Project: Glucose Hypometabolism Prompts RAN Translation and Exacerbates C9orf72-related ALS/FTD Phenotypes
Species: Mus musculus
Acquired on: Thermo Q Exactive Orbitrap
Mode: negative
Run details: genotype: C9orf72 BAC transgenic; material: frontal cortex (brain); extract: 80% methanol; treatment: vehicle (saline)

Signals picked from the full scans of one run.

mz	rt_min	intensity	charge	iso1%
825.217	7.05	1.7e5	1	43
558.139	7.05	1.1e5	1	23
267.188	7.05	9.0e4	-	-
425.063	7.05	7.7e4	1	27
379.056	7.05	6.8e4	-	-
633.122	7.05	5.6e4	-	-
267.050	7.05	4.7e4	-	-
170.046	7.05	4.0e4	-	-
754.265	7.05	4.0e4	1	59
293.070	7.05	2.5e4	-	-
841.187	7.05	2.4e4	-	-
112.971	7.05	2.2e4	-	-
254.080	7.07	2.3e5	-	-
409.146	7.07	1.9e5	1	10
256.077	7.07	8.6e4	-	-
266.961	7.07	8.2e4	-	-
494.170	7.07	7.5e4	-	-
146.082	7.07	7.4e4	-	-
400.054	7.07	6.9e4	-	-
321.080	7.07	6.7e4	-	-
125.900	7.07	5.3e4	-	-
244.100	7.07	4.0e4	-	-
318.028	7.07	3.7e4	-	-
257.176	7.07	3.5e4	-	-
119.031	7.07	3.3e4	-	-
322.077	7.09	2.6e5	1	12
392.069	7.09	1.3e5	-	-
133.050	7.09	1.1e5	-	-
847.199	7.09	9.7e4	1	45
303.002	7.09	8.2e4	-	-
445.199	7.09	5.7e4	-	-
330.085	7.09	5.4e4	-	-
573.109	7.09	5.1e4	-	-
508.166	7.09	3.9e4	-	-
139.051	7.09	3.3e4	-	-
219.101	7.09	3.1e4	-	-
160.007	7.09	2.4e4	-	-
284.992	7.09	2.3e4	-	-
372.970	7.11	3.5e4	-	-
218.018	7.11	3.3e4	-	-
92.975	7.11	2.4e4	-	-
776.247	7.11	2.3e4	-	-
112.922	7.11	2.3e4	-	-
507.065	7.11	2.3e4	-	-
325.032	7.11	2.2e4	-	-
639.140	7.13	7.6e4	1	29
300.106	7.13	3.7e4	-	-
167.002	7.13	2.8e4	-	-
131.084	7.13	2.5e4	-	-
721.143	7.13	2.4e4	-	-
221.030	7.15	7.4e4	-	-
441.090	7.15	6.8e4	-	-
125.044	7.15	2.6e4	-	-
322.114	7.15	2.6e4	-	-
188.056	7.17	4.0e4	-	-
371.058	7.17	2.3e4	-	-
189.004	7.19	2.1e5	-	-
130.083	7.19	2.4e4	-	-
413.057	7.22	6.2e4	-	-
191.079	7.22	6.0e4	-	-
125.900	7.22	4.4e4	-	-
201.088	7.22	3.9e4	-	-
212.090	7.22	3.3e4	-	-
128.030	7.22	2.9e4	-	-
303.036	7.22	2.4e4	-	-
226.012	7.24	2.8e5	1	8
253.031	7.24	1.4e5	-	-
381.031	7.24	7.5e4	-	-
161.009	7.24	5.6e4	-	-
321.046	7.24	4.8e4	-	-
110.958	7.24	3.1e4	-	-
141.022	7.24	2.7e4	-	-
147.066	7.26	6.3e4	-	-
106.981	7.26	4.3e4	-	-
119.039	7.26	4.1e4	-	-
728.152	7.26	3.8e4	-	-
120.996	7.26	2.6e4	-	-
119.000	7.26	2.5e4	-	-
336.057	7.26	2.5e4	-	-
96.987	7.26	2.4e4	-	-
149.045	7.28	2.0e5	1	6
352.088	7.28	1.2e5	1	17
209.067	7.28	1.1e5	-	-
250.057	7.28	6.0e4	-	-
125.900	7.28	5.1e4	-	-
112.012	7.28	4.3e4	-	-
172.025	7.28	3.2e4	-	-
210.983	7.30	1.8e5	1	11
364.052	7.30	1.5e5	1	15
334.078	7.30	7.0e4	-	-
242.065	7.30	6.5e4	-	-
304.067	7.30	5.7e4	-	-
215.082	7.30	3.4e4	-	-
351.104	7.30	2.5e4	-	-
196.061	7.30	2.5e4	-	-
226.985	7.30	2.3e4	-	-
228.000	7.32	2.2e5	-	-
130.014	7.32	4.8e4	-	-
255.012	7.32	3.7e4	-	-
272.883	7.32	3.2e4	-	-
365.036	7.34	2.8e5	1	14
145.014	7.34	1.8e5	-	-
145.051	7.34	1.5e5	-	-
181.072	7.34	8.5e4	-	-
175.025	7.34	5.2e4	-	-
135.971	7.36	2.4e5	-	-
383.047	7.36	2.1e5	1	16
85.029	7.36	2.0e5	-	-
130.023	7.36	1.1e5	1	16
132.982	7.36	5.4e4	-	-
251.041	7.36	5.2e4	-	-
121.050	7.36	3.5e4	-	-
235.034	7.36	2.9e4	-	-
337.015	7.36	2.2e4	-	-
229.997	7.39	7.5e4	-	-
382.063	7.39	5.2e4	-	-
229.000	7.39	3.8e4	-	-
340.034	7.41	1.3e5	-	-
148.007	7.41	9.5e4	-	-
169.062	7.41	4.6e4	-	-
209.989	7.41	3.7e4	-	-
118.015	7.41	3.0e4	-	-
139.999	7.41	2.7e4	-	-
381.078	7.41	2.2e4	-	-
227.129	7.43	6.1e4	-	-
83.014	7.43	5.6e4	-	-
203.023	7.43	5.5e4	-	-
190.072	7.43	5.5e4	-	-
358.045	7.45	3.4e5	1	12
82.954	7.45	1.5e5	-	-
174.992	7.47	1.6e5	-	-
84.951	7.47	5.1e4	-	-
125.900	7.47	4.5e4	-	-
339.983	7.47	4.3e4	-	-
190.018	7.47	4.1e4	-	-
119.030	7.47	3.6e4	-	-
387.108	7.47	3.2e4	-	-
256.919	7.47	2.7e4	-	-
274.981	7.49	2.4e5	1	8
122.025	7.49	1.5e5	-	-
141.011	7.49	2.8e4	-	-
119.069	7.49	2.5e4	-	-
142.051	7.52	2.2e5	-	-
302.099	7.52	2.1e5	1	12
220.082	7.52	9.4e4	-	-
280.104	7.52	6.7e4	-	-
292.031	7.52	2.5e4	-	-
304.044	7.52	2.3e4	-	-
222.098	7.54	1.4e5	-	-
256.059	7.54	7.7e4	-	-
173.045	7.54	6.6e4	-	-
256.971	7.54	3.9e4	-	-
292.140	7.54	3.3e4	-	-
382.045	7.54	3.2e4	-	-
367.089	7.54	2.6e4	-	-
258.056	7.54	2.4e4	-	-
226.987	7.54	2.3e4	-	-
373.077	7.56	2.3e5	1	18
163.061	7.56	1.1e5	-	-
355.067	7.56	9.4e4	1	22
285.086	7.56	6.5e4	-	-
283.078	7.56	5.7e4	-	-
369.133	7.56	4.7e4	-	-
206.013	7.56	4.1e4	-	-
163.040	7.56	3.8e4	-	-
100.040	7.56	3.8e4	-	-
352.104	7.56	3.1e4	-	-
391.129	7.56	3.0e4	-	-
258.075	7.56	2.7e4	-	-
312.112	7.56	2.6e4	-	-
282.119	7.56	2.5e4	-	-
340.071	7.58	2.3e5	1	14
339.086	7.58	4.5e4	-	-
319.077	7.58	4.0e4	-	-
199.038	7.58	3.8e4	-	-
312.050	7.58	2.9e4	-	-
322.060	7.60	1.4e5	1	14
322.009	7.60	6.6e4	-	-
193.024	7.60	2.3e4	-	-
230.047	7.62	1.8e5	1	8
196.028	7.62	1.6e5	-	-
137.987	7.62	6.3e4	-	-
132.868	7.62	3.6e4	-	-
193.072	7.62	3.0e4	-	-
135.045	7.64	6.2e4	-	-
344.111	7.64	3.3e4	-	-
156.005	7.67	4.7e4	-	-
350.109	7.67	3.6e4	-	-
149.945	7.67	2.9e4	-	-
401.057	7.67	2.3e4	-	-
165.077	7.67	2.2e4	-	-
192.023	7.69	8.3e4	-	-
328.964	7.69	3.0e4	-	-
390.981	7.69	2.7e4	-	-
119.031	7.69	2.5e4	-	-
235.953	7.71	7.0e4	-	-
125.900	7.71	5.2e4	-	-
352.088	7.73	1.5e5	1	13
232.925	7.73	6.8e4	-	-
147.946	7.73	6.6e4	-	-
